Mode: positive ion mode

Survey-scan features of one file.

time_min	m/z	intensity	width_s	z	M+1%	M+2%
8.21	311.313	6.1e3	13	-	-	-
8.21	383.203	1.8e4	24	-	-	-
8.21	494.565	1.2e4	3	1	35	9
8.21	218.151	4.5e3	4	-	-	-
8.22	351.292	9.4e3	2	1	23	-
8.22	451.311	8.0e3	3	-	-	-
8.23	220.023	5.1e3	11	-	-	-
8.23	199.187	9.4e3	77	-	-	-
8.24	215.093	3.8e3	37	-	-	-
8.24	473.265	2.2e4	9	1	23	-
8.24	313.268	3.8e3	3	-	-	-
8.25	354.284	7.9e3	38	-	-	-
8.25	568.566	4.5e3	4	1	41	-
8.25	460.272	4.9e3	10	-	-	-
8.27	194.153	2.0e4	143	-	-	-
8.27	610.573	6.2e3	3	1	43	-
8.28	428.337	8.3e3	4	-	-	-
8.28	247.167	6.4e3	3	-	-	-
8.28	280.095	5.6e3	18	-	-	-
8.29	425.214	1.6e4	61	1	23	-
8.29	516.386	5.9e3	27	-	-	-
8.29	336.327	5.5e3	4	1	33	-
8.30	399.251	4.1e3	13	-	-	-
8.30	384.307	4.5e3	13	-	-	-
8.31	339.289	5.3e3	6	-	-	-
8.32	781.554	5.1e3	6	-	-	-
8.32	471.334	3.6e3	2	-	-	-
8.33	472.361	9.2e3	22	1	32	-
8.33	428.335	9.5e3	18	-	-	-
8.33	248.059	4.4e3	3	-	-	-
8.33	407.337	3.7e3	5	-	-	-
8.36	312.091	7.0e3	4	1	19	-
8.36	341.302	9.3e3	3	1	23	-
8.38	633.153	1.1e4	3	-	-	-
8.38	220.023	6.4e3	8	-	-	-
8.38	635.149	4.5e3	3	1	35	-
8.39	634.148	6.6e3	3	-	-	-
8.39	371.096	3.5e3	2	-	-	-
8.39	685.434	2.1e4	13	-	-	-
8.39	460.274	3.7e3	5	-	-	-
8.40	784.573	3.5e3	3	-	-	-
8.40	236.070	6.8e3	36	-	-	-
8.41	177.112	4.4e3	39	-	-	-
8.41	522.597	1.4e4	4	1	38	7
8.42	585.268	8.0e3	3	1	34	-
8.42	607.250	7.5e3	3	1	36	-
8.42	284.295	4.1e3	5	-	-	-
8.42	300.142	4.0e3	3	-	-	-
8.42	686.437	8.6e3	13	-	-	-
8.42	247.163	6.6e3	3	1	17	-
8.42	220.026	6.2e3	3	-	-	-
8.42	805.552	5.2e3	21	-	-	-
8.43	190.107	4.4e3	76	-	-	-
8.43	230.138	4.3e3	8	-	-	-
8.43	820.611	3.6e3	4	1	47	-
8.44	663.453	2.4e4	14	-	-	-
8.44	709.511	1.2e4	15	-	-	-
8.44	247.167	7.2e3	10	-	-	-
8.44	607.390	3.6e3	15	1	44	-
8.44	781.545	6.7e3	2	-	-	-
8.45	229.142	1.1e4	6	-	-	-
8.45	776.584	7.4e3	3	1	39	-
8.46	732.560	1.5e4	3	1	38	10
8.46	737.514	5.9e3	4	1	41	-
8.47	638.606	4.2e3	5	1	55	-
8.47	245.096	4.1e3	2	-	-	-
8.47	218.148	3.7e3	8	-	-	-
8.47	567.376	7.2e3	3	1	30	15
8.48	688.534	2.1e4	3	1	37	10
8.48	693.490	1.0e4	4	1	36	9
8.50	644.507	2.4e4	4	1	35	9
8.50	649.462	1.9e4	4	1	35	7
8.50	110.071	8.7e3	84	-	-	-
8.50	248.055	4.4e3	2	1	18	-
8.51	209.200	2.1e4	1	-	-	-
8.51	284.293	1.8e4	1	1	22	-
8.51	312.326	1.1e4	1	-	-	-
8.51	241.881	8.9e3	2	-	-	-
8.51	316.931	8.0e3	2	-	-	-
8.51	167.992	6.0e3	3	-	-	-
8.51	366.373	4.7e3	2	-	-	-
8.51	217.104	1.6e4	56	-	-	-
8.51	149.081	6.7e3	50	-	-	-
8.51	628.514	6.0e3	4	-	-	-
8.51	471.330	5.1e3	23	-	-	-
8.52	600.482	2.5e4	3	1	34	7
8.52	556.457	2.2e4	3	1	31	5
8.52	427.304	7.3e3	69	-	-	-
8.52	756.552	7.0e3	22	-	-	-
8.52	245.099	4.7e3	3	-	-	-
8.52	473.360	2.3e4	4	1	25	5
8.52	540.461	1.2e4	4	-	-	-
8.52	584.486	1.1e4	4	1	31	-
8.52	229.139	1.1e4	28	-	-	-
8.52	512.428	7.6e3	4	1	30	-
8.52	230.141	4.4e3	10	-	-	-
8.53	494.315	7.7e3	15	-	-	-
8.53	165.113	5.9e3	115	-	-	-
8.53	437.195	4.3e3	9	-	-	-
8.53	226.948	4.0e3	5	-	-	-
